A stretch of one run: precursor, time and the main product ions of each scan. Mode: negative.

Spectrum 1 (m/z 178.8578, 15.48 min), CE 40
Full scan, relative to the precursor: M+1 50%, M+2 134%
(178.8577,100), (161.8847,16), (162.8926,9), (92.9944,4), (130.9919,2), (134.9868,2), (90.9969,2), (116.9196,1), (167.9473,1)

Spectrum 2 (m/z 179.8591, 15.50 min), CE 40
(179.8585,100), (147.8919,1), (135.0552,1), (109.9982,1)

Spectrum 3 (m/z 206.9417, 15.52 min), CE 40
(174.8601,100), (164.8946,72), (160.8852,28), (206.9421,9), (166.9919,7), (116.9942,7), (186.9977,6), (118.9919,6), (143.0491,6), (162.9820,5), (92.9940,4), (171.8814,4), (79.9558,3), (68.9942,3), (139.8909,3), (161.8849,2)

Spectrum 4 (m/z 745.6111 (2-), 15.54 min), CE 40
(699.6110,100), (404.2450,22), (882.6479,20), (464.8301,20), (479.6416,19), (457.2528,19), (216.8512,17), (150.7792,16), (131.1169,16)

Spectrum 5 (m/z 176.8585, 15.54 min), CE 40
(176.8580,100), (159.8839,9), (92.9943,7), (160.8918,6), (113.0006,2), (115.9195,2), (128.9948,2), (137.0015,1), (116.9943,1), (157.0088,1)

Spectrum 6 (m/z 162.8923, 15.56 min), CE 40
(162.8926,100), (92.9943,13), (145.8897,6), (142.9915,6), (116.9196,5), (118.9912,3), (91.0174,2), (119.0493,1), (94.9928,1), (68.9941,1), (121.0396,1), (61.9869,1), (79.9558,1), (135.0440,1), (114.9991,1), (119.0121,1), (63.9853,1)

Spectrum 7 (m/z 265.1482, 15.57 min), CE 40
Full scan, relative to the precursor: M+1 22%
(96.9587,100), (265.1481,76), (216.9890,7), (178.9913,6), (244.9838,5), (245.0049,4), (79.9555,3), (204.9909,3), (224.9969,3), (176.9953,2)

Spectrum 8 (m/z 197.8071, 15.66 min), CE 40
(61.9868,100), (162.8382,69), (197.8074,33), (160.8412,27), (119.9223,2)

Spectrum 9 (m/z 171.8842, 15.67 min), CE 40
(125.8912,100), (130.0862,92), (61.9868,73), (58.0283,42), (128.1069,27), (154.0863,24), (112.0755,23), (171.8839,6), (136.8616,6), (134.8643,5), (139.8915,2)

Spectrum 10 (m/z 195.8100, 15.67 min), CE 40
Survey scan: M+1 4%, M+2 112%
(160.8412,100), (61.9869,71), (195.8104,34), (163.8888,4), (179.8583,4), (110.9744,2), (158.8456,2)

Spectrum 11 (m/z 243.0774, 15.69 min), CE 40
(61.9868,100), (199.0872,46), (199.8506,37), (243.0778,33), (158.8920,31), (99.9244,28), (197.9060,17), (159.8925,7), (159.0553,7), (128.9954,6), (202.9928,4), (223.0003,4), (194.9871,3), (116.9276,3), (155.0604,3), (92.9941,2), (151.9124,2), (203.0116,2)

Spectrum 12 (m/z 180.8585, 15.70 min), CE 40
(180.8583,100), (163.8865,2), (79.9558,2), (140.9947,1), (164.8945,1), (161.0010,1), (68.9942,1), (136.9824,1), (92.9927,1), (160.9851,1), (132.9895,1)

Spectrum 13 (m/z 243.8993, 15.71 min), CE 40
(61.9869,100), (197.9059,20), (243.8999,17), (159.8929,3), (151.9123,2)

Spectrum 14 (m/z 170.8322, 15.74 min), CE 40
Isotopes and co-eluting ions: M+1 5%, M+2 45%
(170.8324,100), (104.9944,30), (61.9868,29), (92.9945,19), (142.9917,13), (102.9986,6), (82.9923,5), (120.9895,5), (151.0001,4), (124.8931,4), (126.0913,3)

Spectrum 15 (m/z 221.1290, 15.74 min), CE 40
(61.9869,100), (136.0757,92), (160.8921,90), (144.8966,71), (176.1074,64), (221.1293,45), (159.8840,43), (94.0649,33), (154.9920,32), (174.8792,26), (161.8931,21), (188.8878,19), (200.9978,17), (177.0338,12), (180.9921,11), (152.9953,10), (140.9950,9), (92.9942,9)

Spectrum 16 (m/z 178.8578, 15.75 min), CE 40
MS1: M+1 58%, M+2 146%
(178.8577,100), (161.8847,9), (162.8925,4), (92.9944,2), (130.9917,1), (90.9969,1), (159.0059,1), (116.9196,1), (134.9864,1), (111.0036,1), (158.9864,1), (134.0596,1)

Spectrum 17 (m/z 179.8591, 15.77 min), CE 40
(179.8585,100), (144.8703,1), (136.0756,1), (135.0556,1), (108.0444,1), (137.0083,1)

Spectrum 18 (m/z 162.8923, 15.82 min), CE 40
(162.8926,100), (92.9943,9), (145.8895,7), (142.9916,5), (116.9197,5), (118.9914,2), (68.9941,1), (119.0491,1), (94.9926,1), (61.9869,1), (79.9558,1), (91.0179,1), (121.0395,1)

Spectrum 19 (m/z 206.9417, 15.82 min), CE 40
(174.8602,100), (164.8946,72), (160.8854,30), (206.9422,10), (186.9990,7), (166.9919,6), (116.9941,5), (118.9917,5), (162.9817,5), (143.0495,5), (92.9944,5), (171.8810,4), (161.8845,3), (148.8999,3), (122.0602,3), (139.8911,2)

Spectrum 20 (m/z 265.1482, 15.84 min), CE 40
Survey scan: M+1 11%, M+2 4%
(96.9587,100), (265.1479,78), (216.9895,7), (244.9840,4), (245.0054,3), (224.9976,3), (112.9838,2), (79.9557,2), (176.9958,2), (178.9927,2), (184.9847,2), (74.0233,2)

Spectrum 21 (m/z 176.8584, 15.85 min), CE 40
(176.8580,100), (159.8839,16), (92.9943,11), (160.8917,7), (113.0006,3), (115.9190,3), (128.9941,2), (141.8671,1), (116.9949,1), (151.1828,1), (144.8907,1), (113.9031,1), (121.0269,1), (50.9819,1)

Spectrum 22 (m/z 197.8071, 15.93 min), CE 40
(162.8382,100), (61.9868,97), (197.8073,55), (160.8412,39), (119.9220,2)

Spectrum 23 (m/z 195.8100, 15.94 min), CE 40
(160.8412,100), (61.9869,42), (195.8104,35), (163.8883,4)

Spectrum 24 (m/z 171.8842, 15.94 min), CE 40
(125.8912,100), (130.0862,98), (61.9868,74), (58.0283,46), (128.1069,29), (154.0864,25), (112.0754,24), (171.8840,8), (136.8618,4), (134.8644,3), (59.0123,3)

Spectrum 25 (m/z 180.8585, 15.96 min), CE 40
(180.8584,100), (163.8867,4), (79.9558,2), (164.8953,2), (136.9825,2), (68.9941,2), (161.0013,1), (140.9951,1), (92.9926,1), (160.9848,1), (132.9896,1)

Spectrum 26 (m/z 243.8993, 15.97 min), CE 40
(61.9868,100), (197.9059,20), (243.8998,18), (159.8929,3), (151.9124,2)

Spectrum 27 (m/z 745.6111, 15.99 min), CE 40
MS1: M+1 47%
(69.9319,100), (364.3018,76), (558.3410,70), (578.2927,69), (157.0546,66), (225.8663,63), (315.6861,56)

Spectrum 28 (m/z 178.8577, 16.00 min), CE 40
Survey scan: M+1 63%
(178.8577,100), (161.8848,5), (162.8923,3), (116.9197,2), (92.9941,2), (130.9916,1), (159.0052,1), (111.0044,1), (143.8637,1), (100.9249,1)

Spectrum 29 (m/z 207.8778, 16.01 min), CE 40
(161.8847,100), (207.8782,16), (61.9868,2)

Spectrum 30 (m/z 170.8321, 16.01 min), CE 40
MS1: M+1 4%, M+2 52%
(170.8324,100), (61.9869,28), (104.9944,17), (142.9916,10), (92.9943,10), (151.0002,3), (102.9982,3), (127.0751,3), (87.0039,2), (70.0285,2), (120.9889,2), (124.8925,2), (61.9430,1), (82.0440,1)

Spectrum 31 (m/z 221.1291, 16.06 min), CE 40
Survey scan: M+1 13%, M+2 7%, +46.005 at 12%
(136.0756,100), (160.8922,93), (61.9869,84), (176.1072,65), (144.8969,65), (94.0648,40), (159.8835,38), (174.8794,35), (154.9919,33), (221.1294,32), (188.8870,17), (133.0436,13), (161.8932,11), (200.9973,9), (180.9916,9), (161.0020,9), (152.9947,8), (104.9945,8)

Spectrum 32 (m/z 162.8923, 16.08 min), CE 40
(162.8926,100), (92.9943,14), (116.9196,8), (142.9916,6), (145.8896,6), (61.9868,2), (118.9915,2), (91.0176,2), (79.9559,1), (94.9925,1), (121.0398,1), (119.0490,1), (68.9942,1), (93.0443,1), (105.0989,1)

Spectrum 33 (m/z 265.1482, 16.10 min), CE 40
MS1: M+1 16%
(96.9587,100), (265.1482,77), (216.9899,8), (244.9846,5), (178.9916,3), (245.0051,3), (224.9972,2), (176.9952,2)

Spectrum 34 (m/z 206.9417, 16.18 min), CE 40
(174.8601,100), (164.8946,69), (160.8853,32), (206.9420,8), (143.0493,7), (116.9942,7), (118.9918,7), (186.9989,6), (166.9919,6), (162.9823,6), (171.8805,5), (92.9942,4), (79.9558,3), (161.8845,3), (139.8906,3), (148.8993,3), (122.0600,2)

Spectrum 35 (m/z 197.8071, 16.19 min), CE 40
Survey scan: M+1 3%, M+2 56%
(162.8382,100), (61.9868,71), (197.8073,52), (160.8411,39)

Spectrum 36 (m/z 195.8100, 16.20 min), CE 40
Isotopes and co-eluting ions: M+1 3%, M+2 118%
(160.8412,100), (61.9868,36), (195.8105,31), (163.8890,3)

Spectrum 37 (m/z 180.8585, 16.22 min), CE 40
(180.8584,100), (163.8868,4), (79.9558,3), (164.8945,2), (92.9926,2), (68.9942,1), (136.9827,1), (161.0018,1), (140.9949,1), (132.9895,1), (94.9924,1), (115.9194,1), (108.9891,1), (104.9938,1)

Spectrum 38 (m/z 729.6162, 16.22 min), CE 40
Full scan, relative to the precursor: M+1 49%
(668.9031,100), (364.9554,84), (143.0975,82), (153.9345,80)

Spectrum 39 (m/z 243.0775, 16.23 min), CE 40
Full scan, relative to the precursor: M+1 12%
(61.9868,100), (199.0871,86), (243.0779,70), (158.8921,37), (199.8507,33), (99.9244,25), (197.9062,21), (159.0554,12), (159.8926,9), (202.9919,7), (128.9950,6), (223.0005,5), (194.9875,5), (155.0593,4), (222.9807,4), (157.0759,4), (160.8918,3), (151.9123,3)

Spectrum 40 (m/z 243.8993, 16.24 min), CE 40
(61.9868,100), (197.9059,21), (243.8998,20), (159.8930,3), (115.9194,2), (151.9125,2)

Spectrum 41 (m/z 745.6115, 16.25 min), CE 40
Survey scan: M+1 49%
(70.0177,100), (699.6023,82), (147.0392,45), (61.9869,44), (469.0558,43), (251.1679,41), (70.0212,39), (301.9167,38)

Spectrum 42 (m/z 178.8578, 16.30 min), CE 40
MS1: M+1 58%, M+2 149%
(178.8577,100), (161.8848,10), (162.8925,6), (92.9944,3), (130.9912,2), (134.9866,1), (159.0058,1), (158.9869,1), (116.9192,1), (143.8642,1), (111.0038,1), (90.9969,1), (164.0920,1)

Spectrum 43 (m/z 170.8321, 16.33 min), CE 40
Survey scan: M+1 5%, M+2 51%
(170.8323,100), (61.9869,22), (104.9942,16), (92.9943,11), (142.9918,8), (150.9998,3), (120.9895,3), (124.8935,3), (102.9987,3), (82.9922,3), (125.8909,2), (50.9280,2), (168.1332,2)

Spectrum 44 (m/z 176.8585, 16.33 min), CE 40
(176.8580,100), (92.9943,7), (159.8844,5), (160.8916,3), (141.8669,3), (115.9194,2), (113.0008,2), (128.9945,1), (137.0008,1), (144.8900,1)

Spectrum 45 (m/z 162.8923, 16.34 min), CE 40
(162.8926,100), (92.9943,18), (116.9196,17), (142.9914,9), (61.9868,7), (145.8892,5), (118.9911,4), (68.9942,2), (121.0396,2), (94.9926,2), (143.0107,2), (119.0493,2), (79.9559,1), (91.0170,1), (119.0124,1), (135.0441,1), (114.0934,1), (117.9427,1)

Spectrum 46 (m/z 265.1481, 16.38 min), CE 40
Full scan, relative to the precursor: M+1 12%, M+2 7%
(96.9586,100), (265.1479,66), (216.9890,7), (244.9847,5), (176.9959,4), (69.9737,3), (224.9980,2), (178.9917,2), (128.9947,2), (79.9557,2), (245.0059,2)

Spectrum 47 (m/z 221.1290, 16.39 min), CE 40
(160.8920,100), (136.0757,81), (176.1073,65), (144.8966,64), (61.9868,42), (159.8838,40), (94.0648,34), (154.9913,30), (221.1295,27), (188.8869,22), (161.8933,13), (174.8791,12), (133.0437,12), (177.0348,10), (145.8978,9), (116.9943,8), (104.9942,6), (89.0536,6)

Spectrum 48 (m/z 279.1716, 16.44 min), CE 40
(96.9587,100), (234.1501,23), (194.1180,13), (57.0330,10), (218.9888,9), (238.9942,6), (259.0018,5), (134.0598,5), (190.9916,5), (231.0059,4), (152.0706,3), (61.9864,3), (162.1073,3), (136.0763,3), (177.8292,3)

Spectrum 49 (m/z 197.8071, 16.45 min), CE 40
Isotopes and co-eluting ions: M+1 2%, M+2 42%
(162.8382,100), (61.9868,57), (197.8074,45), (160.8412,35)

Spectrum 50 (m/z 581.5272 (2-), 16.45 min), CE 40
(84.0019,100), (297.2931,96), (669.4100,95), (169.5455,85), (179.9536,82), (137.9641,79), (91.1732,73), (117.0383,72)

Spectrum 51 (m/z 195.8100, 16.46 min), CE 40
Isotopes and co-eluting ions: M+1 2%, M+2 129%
(160.8412,100), (195.8104,37), (61.9869,30), (163.8885,3), (158.8456,2)

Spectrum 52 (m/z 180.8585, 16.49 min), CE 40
(180.8583,100), (163.8868,5), (79.9558,4), (164.8947,2), (92.9925,1), (136.9824,1), (140.9948,1), (160.9849,1), (68.9942,1), (161.0006,1), (132.9896,1)

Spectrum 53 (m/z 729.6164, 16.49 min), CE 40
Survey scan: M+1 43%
(357.6560,100), (506.6991,88), (499.5335,85), (61.9865,75)

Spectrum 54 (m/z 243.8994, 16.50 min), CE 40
(61.9868,100), (197.9058,21), (243.8997,18), (159.8929,6), (115.9194,3), (151.9124,2)

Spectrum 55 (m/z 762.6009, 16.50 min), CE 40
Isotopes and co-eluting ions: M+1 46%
(61.9868,100), (433.0786,3), (215.8099,2), (314.7927,2), (295.9995,2), (77.9692,2)

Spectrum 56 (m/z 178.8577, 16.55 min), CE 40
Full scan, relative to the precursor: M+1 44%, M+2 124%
(178.8577,100), (161.8846,17), (162.8926,9), (92.9943,3), (130.9915,2), (134.9865,2), (90.9968,2), (116.9198,2), (159.0057,1), (143.8633,1), (158.9861,1), (138.9987,1), (73.0071,1), (63.8843,1)

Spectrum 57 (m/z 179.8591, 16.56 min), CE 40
(179.8583,100), (135.0557,1), (136.0755,1), (144.8707,1), (54.0031,1)

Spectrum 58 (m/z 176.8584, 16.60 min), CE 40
(176.8580,100), (159.8841,13), (92.9943,12), (160.8918,10), (113.0006,3), (115.9192,3), (141.8669,2), (137.0012,1), (157.0096,1), (61.9863,1), (128.9938,1), (114.1221,1), (89.9527,1)

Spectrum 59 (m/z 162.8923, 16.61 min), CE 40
(162.8926,100), (92.9943,12), (145.8896,7), (142.9915,5), (116.9195,5), (118.9914,3), (68.9942,2), (79.9559,1), (61.9869,1), (121.0392,1), (91.0178,1)

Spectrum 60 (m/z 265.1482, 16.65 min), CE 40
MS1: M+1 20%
(96.9587,100), (265.1481,74), (216.9891,6), (244.9845,5), (79.9556,4), (176.9963,3), (224.9969,3), (178.9911,3), (204.9908,2), (148.0753,2)

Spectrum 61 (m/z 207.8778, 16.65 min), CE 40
(161.8847,100), (207.8779,16)

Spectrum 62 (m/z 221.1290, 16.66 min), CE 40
(160.8919,100), (136.0757,76), (144.8967,72), (176.1073,67), (61.9868,56), (159.8842,42), (221.1299,35), (94.0648,33), (154.9913,28), (188.8869,25), (177.0344,20), (174.8796,19), (161.8929,14), (116.9947,13), (180.9910,11), (89.0538,11), (200.9965,11), (133.0441,10)

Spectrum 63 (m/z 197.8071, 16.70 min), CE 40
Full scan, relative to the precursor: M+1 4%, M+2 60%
(162.8382,100), (197.8074,47), (61.9868,45), (160.8412,37)

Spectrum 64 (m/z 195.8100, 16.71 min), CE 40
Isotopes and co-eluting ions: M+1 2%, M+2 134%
(160.8412,100), (195.8104,39), (61.9868,27), (163.8888,4), (158.8458,2)

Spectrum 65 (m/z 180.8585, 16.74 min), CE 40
(180.8583,100), (163.8869,5), (79.9558,3), (164.8949,2), (136.9830,2), (92.9921,2), (68.9942,2), (161.0012,1), (132.9895,1), (160.9848,1), (140.9949,1), (116.9947,1)

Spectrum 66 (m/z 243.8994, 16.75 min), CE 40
(61.9869,100), (197.9059,20), (243.8999,18), (159.8930,7), (115.9195,3)

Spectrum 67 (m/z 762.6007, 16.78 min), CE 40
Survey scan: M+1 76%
(61.9868,100), (115.9198,3), (403.9276,3), (353.3557,3), (388.8624,3), (105.9769,2), (395.1109,2), (78.8843,2), (409.6759,2), (189.1492,2), (120.9953,2), (140.0954,2), (114.9761,2)

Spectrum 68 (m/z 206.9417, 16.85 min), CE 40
(174.8601,100), (164.8946,64), (160.8852,26), (206.9422,8), (143.0491,7), (186.9982,6), (116.9942,6), (166.9918,5), (92.9943,5), (171.8810,5), (162.9821,5), (139.8908,4), (118.9916,4), (148.8991,3), (79.9557,3), (161.8844,2)

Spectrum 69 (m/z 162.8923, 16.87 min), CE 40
(162.8926,100), (92.9943,12), (142.9917,6), (145.8895,6), (116.9197,4), (118.9912,2), (68.9942,2), (79.9559,1), (61.9868,1), (135.0440,1), (94.9926,1), (119.0128,1), (91.0177,1)

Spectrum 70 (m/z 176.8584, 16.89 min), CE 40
(176.8580,100), (159.8840,13), (92.9943,12), (160.8917,6), (113.0005,2), (115.9194,2), (141.8670,2), (137.0006,1), (157.0089,1), (156.9898,1), (116.9949,1), (128.9951,1), (144.8898,1), (71.8869,1), (65.9839,1)

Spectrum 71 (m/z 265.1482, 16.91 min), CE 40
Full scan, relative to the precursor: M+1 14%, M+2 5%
(96.9587,100), (265.1480,80), (216.9893,5), (244.9842,4), (245.0052,3), (128.9947,3), (224.9983,3), (176.9960,2), (197.0011,2), (178.9920,2)

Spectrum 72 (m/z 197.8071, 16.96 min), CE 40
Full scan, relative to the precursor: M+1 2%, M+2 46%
(162.8382,100), (197.8074,47), (160.8411,37), (61.9868,35)

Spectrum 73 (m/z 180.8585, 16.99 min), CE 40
(180.8583,100), (163.8868,4), (79.9558,3), (68.9942,2), (164.8943,2), (136.9822,2), (161.0010,1), (132.9894,1), (92.9925,1), (94.9922,1), (140.9952,1), (160.9850,1), (138.9795,1)

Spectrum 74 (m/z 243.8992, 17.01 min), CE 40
(61.9868,100), (197.9058,19), (243.8997,18), (159.8929,8), (115.9193,4), (151.9125,2)

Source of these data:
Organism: Mus musculus
Acquired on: Thermo Q Exactive Plus Orbitrap
Preparation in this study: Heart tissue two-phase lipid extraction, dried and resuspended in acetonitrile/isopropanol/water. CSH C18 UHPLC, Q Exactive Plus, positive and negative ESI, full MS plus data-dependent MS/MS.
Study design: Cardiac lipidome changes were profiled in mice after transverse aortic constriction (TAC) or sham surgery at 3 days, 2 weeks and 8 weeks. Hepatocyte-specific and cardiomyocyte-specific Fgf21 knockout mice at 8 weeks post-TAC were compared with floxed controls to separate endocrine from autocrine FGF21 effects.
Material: heart
Time: 8 weeks post-surgery
Genotype: Fgf21 floxed control (wild type)
Method: negative ion mode, reversed phase C18
Treatment: transverse aortic constriction
Study: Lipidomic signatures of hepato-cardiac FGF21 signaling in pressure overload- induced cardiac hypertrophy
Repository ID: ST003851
